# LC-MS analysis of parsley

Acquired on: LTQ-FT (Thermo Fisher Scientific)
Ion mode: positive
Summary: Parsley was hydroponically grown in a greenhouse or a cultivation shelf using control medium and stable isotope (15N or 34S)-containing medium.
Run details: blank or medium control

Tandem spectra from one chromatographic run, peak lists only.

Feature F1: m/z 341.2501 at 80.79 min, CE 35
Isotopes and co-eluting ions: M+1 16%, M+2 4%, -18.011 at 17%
           m/z  интенсивность
-----------------------------
       323.302            100
       324.284             71
       247.301              6
       135.007              5
       121.105              4
       109.100              3
       231.223              3
       149.139              3
       175.044              3
       217.008              3
       161.017              2
       245.232              2
       305.260              2
       248.212              2

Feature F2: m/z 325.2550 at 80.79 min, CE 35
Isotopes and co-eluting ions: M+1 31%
           m/z  интенсивность
-----------------------------
       269.241            100
       307.310             56
       268.146             34
       247.215             15
       171.119              6
       213.185              5
       157.089              5
       183.031              4
       142.929              4
       289.180              4
       169.114              4
        95.076              3
       283.120              3
       121.129              3
       116.891              3
       279.284              3
       109.119              3
       135.128              3

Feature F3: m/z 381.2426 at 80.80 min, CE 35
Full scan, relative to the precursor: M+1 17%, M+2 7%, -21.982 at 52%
           m/z  интенсивность
-----------------------------
       363.220            100

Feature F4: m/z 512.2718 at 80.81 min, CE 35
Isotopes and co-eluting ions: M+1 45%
           m/z  интенсивность
-----------------------------
       494.372            100
       493.436             63
       476.401             30
       503.386             26
       495.324             23
       364.347             17
       352.150             16
       489.122             15
       350.347             12
       482.329             12
       451.155             11
       388.381             11
       297.366             11
       369.301             10
       394.194             10
       255.233              9
       311.219              9
       449.507              9

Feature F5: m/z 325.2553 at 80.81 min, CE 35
           m/z  интенсивность
-----------------------------
       269.176            100
       307.215             49
       268.312             41
       247.245             16
       279.270              7
       171.078              4
       225.181              4
       169.073              4
       185.110              4
       211.048              4
       156.974              3
       121.100              3
       109.092              3
       197.202              3
       267.258              3
        95.087              3
       145.039              3
       143.008              3

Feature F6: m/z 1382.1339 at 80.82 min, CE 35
           m/z  интенсивность
-----------------------------
       966.993            100
      1363.347             49
      1346.898             39
       869.460             30
      1048.175             29
       971.919             26
      1363.996             11
       989.052             10

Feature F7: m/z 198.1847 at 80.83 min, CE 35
           m/z  интенсивность
-----------------------------
        83.018            100
        96.975             84
       106.999             59
        80.972             57
       121.095             54
        95.081             41
        69.073             36
       114.098             35
       111.101             32
        99.970             30
        93.083             29
       128.086             26
       180.190             24
       124.984             21
       157.053             19
        71.973             18
        78.984             18
        86.070             15

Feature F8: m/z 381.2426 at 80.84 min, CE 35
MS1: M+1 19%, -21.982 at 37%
           m/z  интенсивность
-----------------------------
       363.266            100
       361.767              2

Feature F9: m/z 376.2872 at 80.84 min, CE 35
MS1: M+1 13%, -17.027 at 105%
           m/z  интенсивность
-----------------------------
       358.444            100
       327.367             77
       335.046             33
       340.980             31
       359.381             20
       339.350             11
       366.831             10
       333.283              9
       271.311              8
       319.976              8
       338.061              7
       348.059              7
       352.930              7
       345.099              7
       262.284              7
       361.290              6
       288.315              6
       159.198              6

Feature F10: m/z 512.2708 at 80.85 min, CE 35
           m/z  интенсивность
-----------------------------
       494.311            100
       495.404             18
       481.708             18
       502.955             16
       482.541             15
       467.486             13
       372.280             13
       437.773             11
       424.090             10
       329.180              9
       293.294              8
       405.093              8
       396.841              8
       479.413              7
       456.395              7
       379.465              7
       448.738              7
       170.034              6

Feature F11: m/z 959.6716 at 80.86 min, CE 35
           m/z  интенсивность
-----------------------------
       940.461            100
       914.081             60
       928.757             60
       819.284             45
       913.287             42
       859.907             39
       941.559             39
       859.131             33
       923.596             30
       754.889             24
       916.032             24
       938.020             23
       428.252             22
       769.618             20
       942.673             19
       890.576             18
       874.613             17
       348.086             17

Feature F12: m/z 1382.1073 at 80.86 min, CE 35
           m/z  интенсивность
-----------------------------
      1325.327            100
      1109.750             76
      1072.129             70
      1211.052             32
       789.545             31
      1263.444             30
       995.288             23
      1165.390             22

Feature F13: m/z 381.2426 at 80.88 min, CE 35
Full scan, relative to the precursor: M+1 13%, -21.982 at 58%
           m/z  интенсивность
-----------------------------
       363.262            100

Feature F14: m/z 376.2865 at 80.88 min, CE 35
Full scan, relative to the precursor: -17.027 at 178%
           m/z  интенсивность
-----------------------------
       327.314            100
       357.356             89
       334.899             39
       313.330             36
       359.237             33
       341.245             21
       331.368             20
       330.740             16
       340.241             15
       332.400             14
       353.831             12
       339.412             12
       300.264             10
       317.257             10
       277.731              9
       219.115              9
       352.207              8
       314.669              8

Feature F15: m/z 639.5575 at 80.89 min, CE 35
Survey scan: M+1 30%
           m/z  интенсивность
-----------------------------
       621.383            100
       622.510             23
       389.345             19
       371.141             16
       620.609             12
       254.994             10
       611.627              9
       360.125              9
       593.287              8
       580.857              8
       589.977              8
       563.356              7
       287.227              7
       606.464              7
       356.716              7
       595.766              7
       319.278              6
       582.489              6

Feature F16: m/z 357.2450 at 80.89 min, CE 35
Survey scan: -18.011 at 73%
           m/z  интенсивность
-----------------------------
       339.345            100
       315.720             11
       348.406              7
       321.308              5
       263.307              5
       325.381              5
       245.221              4
       185.150              3
       209.133              2
       123.058              2
       269.231              2

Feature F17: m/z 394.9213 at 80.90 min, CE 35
           m/z  интенсивность
-----------------------------
       377.411            100
       376.451             20
       349.390              7
       348.194              7
       375.368              5
       323.098              4
       385.419              4
       281.191              4
       335.166              4
       386.123              3
       359.290              3
       337.232              3
       341.225              3
       331.351              3
       227.131              3
       255.145              3
       147.073              2
       295.171              2

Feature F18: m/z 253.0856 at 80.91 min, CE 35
           m/z  интенсивность
-----------------------------
       151.064            100
       235.219             51
       225.200             21
       197.094             19
       238.056             16
       128.972             15
       216.939             13
       224.229             10
       211.961              8
       209.039              8
       123.039              7
       195.153              6
       210.974              5
       178.989              5
       196.016              5
       191.022              5
       184.916              5
       175.026              4

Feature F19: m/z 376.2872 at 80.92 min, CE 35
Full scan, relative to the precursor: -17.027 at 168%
           m/z  интенсивность
-----------------------------
       358.233            100
       327.314             94
       357.375             49
       341.349             47
       359.092             35
       335.127             23
       331.379             21
       340.324             16
       319.698             12
       256.106             11
       300.350             10
       367.198             10
       237.186              9
       316.292              9
       249.254              9
       354.198              8
       286.992              8
       198.168              8

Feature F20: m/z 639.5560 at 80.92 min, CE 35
           m/z  интенсивность
-----------------------------
       621.495            100
       620.705             25
       622.523             25
       406.830             18
       389.429             16
       387.204             16
       610.945             14
       551.462             13
       388.703             12
       625.415             12
       510.133              9
       321.282              7
       359.286              7
       443.479              7
       313.188              6
       565.476              6
       604.850              6
       507.569              6

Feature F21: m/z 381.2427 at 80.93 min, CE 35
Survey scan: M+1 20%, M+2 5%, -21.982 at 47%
           m/z  интенсивность
-----------------------------
       363.316            100
       364.310             32

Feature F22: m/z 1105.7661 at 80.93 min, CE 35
           m/z  интенсивность
-----------------------------
       505.404            100
       985.001             67
       856.105             56
      1100.266             54
      1030.095             53
      1064.084             46
      1071.896             44
       972.163             42
       974.519             41
       766.203             39
       679.657             38
       661.844             35
       742.649             33
       906.750             32
       796.126             31
       677.398             30
      1066.782             28
       978.172             27

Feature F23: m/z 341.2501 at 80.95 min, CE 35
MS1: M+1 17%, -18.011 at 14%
           m/z  интенсивность
-----------------------------
       323.261            100
       135.149              4
       121.086              3
       149.103              2
       217.200              2
       109.087              2
       305.258              2
       161.091              2

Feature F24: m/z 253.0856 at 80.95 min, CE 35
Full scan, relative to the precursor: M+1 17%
           m/z  интенсивность
-----------------------------
       151.027            100
       235.141             53
       217.121             30
       237.941             27
       212.072             15
       211.008             15
       225.193             13
       197.169             12
       209.228             11
       179.183              9
       152.182              9
       194.914              9
       191.125              9
       207.060              8
       129.010              8
       123.125              8
       222.276              7
       169.002              7

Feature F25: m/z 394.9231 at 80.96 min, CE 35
           m/z  интенсивность
-----------------------------
       377.306            100
       376.378             19
       348.282              7
       301.283              6
       337.157              4
       349.304              4
       335.059              4
       223.284              3
       323.273              3
       341.364              3
       354.099              3
       353.233              3
       297.690              3
       345.233              2
       364.296              2

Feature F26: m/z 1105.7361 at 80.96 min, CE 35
           m/z  интенсивность
-----------------------------
       737.664            100
       735.028             64
      1059.778             59
      1087.220             57
       621.250             47
       738.668             46
       844.505             41
       847.973             36
       679.729             34
      1050.397             31
       930.113             25
       855.018             23
       795.322             21
       756.772             20
       856.561             20
       607.764             20
       907.352             19
       639.938             17

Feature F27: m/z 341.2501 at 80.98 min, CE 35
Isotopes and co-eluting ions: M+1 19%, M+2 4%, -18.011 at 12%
           m/z  интенсивность
-----------------------------
       323.280            100
       247.197              5
       121.087              3
       135.096              3
       305.344              3
       231.209              2
       217.202              2
       149.170              2

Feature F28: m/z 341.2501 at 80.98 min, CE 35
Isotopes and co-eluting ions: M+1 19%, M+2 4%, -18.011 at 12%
           m/z  интенсивность
-----------------------------
       325.290            100
       324.356             23
       307.320              6
       247.226              3
       306.684              2

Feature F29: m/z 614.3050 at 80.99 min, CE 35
           m/z  интенсивность
-----------------------------
       596.376            100
       597.443             56
       396.415             38
       567.668             36
       595.302             30
       553.649             21
       311.121             20
       581.699             20
       556.803             19
       500.666             18
       576.741             18
       592.146             18
       578.203             16
       307.771             16
       586.083             13
       569.475             13
       605.784             12
       603.624             12

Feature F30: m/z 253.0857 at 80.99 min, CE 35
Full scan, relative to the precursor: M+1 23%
           m/z  интенсивность
-----------------------------
       150.983            100
       235.147             31
       238.043             18
       197.154             16
       225.236             12
       129.046             11
       212.058              8
       234.024              7
       179.020              7
       209.034              6
       217.258              6
       169.078              6
       211.141              6
       175.022              5
       223.998              4
       153.062              4
       122.969              4
       152.137              4

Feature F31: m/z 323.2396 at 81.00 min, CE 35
           m/z  интенсивность
-----------------------------
       305.252            100
       247.272             30
       245.219             26
       183.091             26
       135.115             23
       169.126             14
       197.181             14
       295.205             13
       265.245             12
       149.065             11
       121.080             10
       205.177             10
       105.047             10
       153.031             10
       119.042             10
       281.187              9
       171.055              9
       157.067              9

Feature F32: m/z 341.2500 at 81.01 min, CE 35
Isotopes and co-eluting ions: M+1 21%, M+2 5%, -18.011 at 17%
           m/z  интенсивность
-----------------------------
       323.265            100
       247.258              6
       135.072              4
       121.031              4
       305.291              2
       149.005              2
       147.030              2

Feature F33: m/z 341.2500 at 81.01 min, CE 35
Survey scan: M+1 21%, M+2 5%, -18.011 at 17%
           m/z  интенсивность
-----------------------------
       325.279            100
       324.303             32
       307.262              6

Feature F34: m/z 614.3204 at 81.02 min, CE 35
           m/z  интенсивность
-----------------------------
       595.638            100
       596.376             74
       597.263             27
       571.258             26
       308.694             22
       417.935             18
       582.256             18
       567.811             17
       555.224             16
       584.867             15
       605.165             14
       578.872             14
       532.426             13
       457.352             12
       503.323             11
       553.656             11
       471.948             11
       412.386             11

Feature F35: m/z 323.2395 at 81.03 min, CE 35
           m/z  интенсивность
-----------------------------
       305.239            100
       247.245             35
       245.214             26
       135.057             21
       183.022             18
       121.099             15
       149.088             15
       287.292             14
       162.988             13
        95.072             11
       185.016             11
       277.336             11
       169.141             10
       142.965             10
       171.064             10
       197.152              9
       109.050              9
       104.976              8

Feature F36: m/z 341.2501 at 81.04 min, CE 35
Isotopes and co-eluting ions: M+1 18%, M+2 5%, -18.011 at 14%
           m/z  интенсивность
-----------------------------
       325.283            100
       324.401             45
       314.379             10
       247.240              3

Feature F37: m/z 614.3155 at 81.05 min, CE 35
           m/z  интенсивность
-----------------------------
       596.412            100
       595.462             69
       597.338             34
       427.515             33
       581.962             23
       567.687             20
       578.366             20
       284.320             19
       439.209             19
       523.396             18
       251.171             17
       572.993             17
       219.111             16
       558.974             14
       494.573             14
       365.408             13
       569.366             13
       515.485             13

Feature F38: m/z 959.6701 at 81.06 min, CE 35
           m/z  интенсивность
-----------------------------
       941.554            100
       942.275             75
       895.986             42
       923.657             37
       950.522             31
       791.693             29
       759.737             28
       944.654             28
       925.153             25
       940.370             21
       569.680             21
       768.581             18
       339.291             18
       771.679             17
       720.707             17
       917.947             16
       679.143             16
       361.340             13

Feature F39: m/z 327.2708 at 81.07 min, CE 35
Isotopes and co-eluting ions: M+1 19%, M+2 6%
           m/z  интенсивность
-----------------------------
       311.311            100
       252.955             14
       288.031             11
       251.050              9
       300.716              6
       293.262              6
       197.131              5
       187.025              5
       130.906              4
       297.337              4
       312.202              4
       250.180              4
       319.914              4
       265.221              4
       157.042              3
       229.147              3
       283.333              3
       145.039              3

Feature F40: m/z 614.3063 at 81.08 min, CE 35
           m/z  интенсивность
-----------------------------
       595.377            100
       596.028             94
       596.652             70
       597.442             42
       567.795             33
       598.461             30
       385.282             30
       554.746             30
       353.417             28
       409.263             27
       539.542             27
       585.795             22
       581.596             21
       309.215             20
       467.403             20
       553.463             19
       397.212             17
       578.350             17

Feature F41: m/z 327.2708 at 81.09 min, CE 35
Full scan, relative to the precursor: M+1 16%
           m/z  интенсивность
-----------------------------
       310.295            100
       309.382             48
       250.189              9
       129.074              7
       299.268              6
       213.069              6
       249.230              6
       228.081              5
       143.141              4
       226.929              4
       187.233              4
       300.277              3
       292.311              3
       155.005              3
       214.150              3
       110.979              3
       130.923              3
       157.005              3

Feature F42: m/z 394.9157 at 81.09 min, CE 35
           m/z  интенсивность
-----------------------------
       377.397            100
       376.444             21
       348.297              8
       349.373              5
       386.231              5
       341.187              4
       353.150              4
       335.139              4
       278.875              4
       301.119              4
       354.221              3
       240.814              3
       351.348              3
       331.277              2
       337.206              2
       297.234              2
       159.183              2
       186.882              2

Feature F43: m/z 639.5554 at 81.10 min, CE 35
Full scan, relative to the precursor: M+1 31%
           m/z  интенсивность
-----------------------------
       621.417            100
       622.332             29
       406.967             17
       620.595             16
       389.312             15
       630.961             12
       611.647             12
       371.032             11
       553.132             10
       313.027             10
       630.086              9
       615.982              8
       590.991              8
       387.179              7
       269.180              7
       603.629              7
       593.524              7
       627.744              6

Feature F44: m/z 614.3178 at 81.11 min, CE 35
           m/z  интенсивность
-----------------------------
       596.312            100
       595.467             94
       597.161             47
       567.657             28
       591.025             20
       510.350             17
       575.415             17
       441.382             14
       362.189             13
       481.352             13
       443.232             13
       605.551             11
       536.145             11
       345.346             10
       333.117             10
       537.007             10
       413.364             10
       381.194              9

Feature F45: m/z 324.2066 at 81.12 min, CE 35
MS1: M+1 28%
           m/z  интенсивность
-----------------------------
       268.189            100
       212.199              3
       306.265              2

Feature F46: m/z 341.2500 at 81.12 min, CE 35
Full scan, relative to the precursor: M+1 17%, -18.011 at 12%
           m/z  интенсивность
-----------------------------
       323.291            100
       324.260             81
       247.289              7
       135.131              5
       121.088              4
       175.063              4
       231.134              3
       161.038              3
       217.186              3
       149.189              3
       109.099              3
       147.048              3
       107.038              2

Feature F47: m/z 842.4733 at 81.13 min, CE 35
           m/z  интенсивность
-----------------------------
       825.137            100
       824.124             38
       825.803             38
       373.288             11
       755.662             11
       329.286             10
       661.802              8
       318.882              8
       782.537              7
       672.761              7
       648.955              7
       285.237              7
       806.065              7
       715.021              6
       762.180              6
       664.807              6
       505.233              6
       702.227              6

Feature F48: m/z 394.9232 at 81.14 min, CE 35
           m/z  интенсивность
-----------------------------
       377.378            100
       376.359             18
       348.294              9
       323.136              4
       335.418              4
       301.121              3
       354.238              3
       349.175              3
       283.291              3
       337.150              3
       359.315              3
       313.307              2
       186.824              2
       341.332              2
       253.213              2

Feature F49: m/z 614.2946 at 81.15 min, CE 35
           m/z  интенсивность
-----------------------------
       596.214            100
       595.389             49
       597.198             28
       307.346             19
       579.239             18
       568.009             15
       584.018             13
       373.790             13
       463.223             12
       559.313             12
       264.879             12
       462.562             12
       554.385             11
       570.700             11
       468.166             10
       379.198              9
       314.018              9
       407.459              8

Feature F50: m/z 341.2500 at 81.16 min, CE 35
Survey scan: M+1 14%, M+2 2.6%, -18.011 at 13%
           m/z  интенсивность
-----------------------------
       323.305            100
       324.328             67
       121.004              4
       135.113              4
       217.100              3
       149.117              3
       109.093              3
       161.061              3
       147.045              3
       231.231              3
       107.052              2
       203.140              2

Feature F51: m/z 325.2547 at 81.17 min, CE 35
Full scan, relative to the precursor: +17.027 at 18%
           m/z  интенсивность
-----------------------------
       269.232            100
       307.245             62
       268.277             42
       247.253             17
       157.068              5
       279.237              5
       283.193              4
       135.120              4
       171.171              4
       109.112              4
       297.217              4
       128.996              4
       185.017              4
       169.218              4
       289.170              3
       131.012              3
       143.003              3
       121.040              3

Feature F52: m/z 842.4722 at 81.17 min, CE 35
           m/z  интенсивность
-----------------------------
       825.239            100
       823.790             26
       372.861             14
       796.072             11
       813.196              9
       709.250              9
       833.706              9
       319.043              8
       718.134              8
       532.975              7
       767.738              7
       805.020              6
       761.611              6
       778.612              6
       472.556              6
       728.188              6
       308.062              5
       461.315              5

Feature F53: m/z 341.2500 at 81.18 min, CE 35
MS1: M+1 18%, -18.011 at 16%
           m/z  интенсивность
-----------------------------
       323.264            100
       324.305             75
       135.080              5
       121.017              5
       147.046              3
       109.101              3
       161.009              3
       174.903              3
       217.140              3
       231.191              2
       123.090              2

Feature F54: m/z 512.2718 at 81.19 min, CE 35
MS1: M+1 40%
           m/z  интенсивность
-----------------------------
       494.514            100
       493.601             98
       495.276             42
       468.200             36
       466.293             32
       475.469             31
       340.389             24
       485.338             22
       476.393             20
       462.947             20
       452.484             18
       484.371             18
       297.070             14
       449.374             14
       408.162             12
       308.986             11
       482.081             11
       440.966             11

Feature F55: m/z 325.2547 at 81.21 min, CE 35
           m/z  интенсивность
-----------------------------
       269.175            100
       307.262             53
       268.106             37
       171.035              7
       109.087              6
       169.157              4
       156.973              4
       212.126              3
        94.962              3
       289.271              3
       241.200              3
       151.052              3
       143.118              3
       137.143              3
       134.954              3
       309.172              3
       283.311              3
       183.177              3

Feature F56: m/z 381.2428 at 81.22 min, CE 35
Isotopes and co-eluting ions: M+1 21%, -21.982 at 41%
           m/z  интенсивность
-----------------------------
       363.249            100
       372.339              3
       321.201              2

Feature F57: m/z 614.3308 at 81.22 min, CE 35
           m/z  интенсивность
-----------------------------
       595.542            100
       596.586             62
       597.500             46
       567.756             25
       568.563             22
       509.853             20
       577.902             19
       581.196             19
       604.657             18
       221.130             18
       403.899             17
       483.032             17
       582.974             17
       598.830             15
       579.230             13
       371.302             11
       287.043             10
       509.146              9

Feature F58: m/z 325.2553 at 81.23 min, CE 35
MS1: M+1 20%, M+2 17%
           m/z  интенсивность
-----------------------------
       269.201            100
       307.319             54
       268.275             38
       247.313             17
       171.140              6
       213.132              4
       157.053              4
        95.013              4
       169.082              4
       184.871              4
       135.031              3
       279.277              3
       143.045              3
       123.095              3
       183.109              3
       249.280              3
       165.199              2
       116.987              2

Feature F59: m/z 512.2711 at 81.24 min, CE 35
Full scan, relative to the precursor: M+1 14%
           m/z  интенсивность
-----------------------------
       494.375            100
       493.233             17
       495.441             15
       476.414             13
       337.015             12
       295.286             10
       366.011              9
       340.242              8
       274.149              8
       426.408              7
       296.701              7
       372.029              6
       483.319              5
       485.290              5
       389.288              5
       282.167              5
       375.358              5
       342.693              5

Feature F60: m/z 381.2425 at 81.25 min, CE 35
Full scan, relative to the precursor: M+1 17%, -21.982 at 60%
           m/z  интенсивность
-----------------------------
       363.280            100
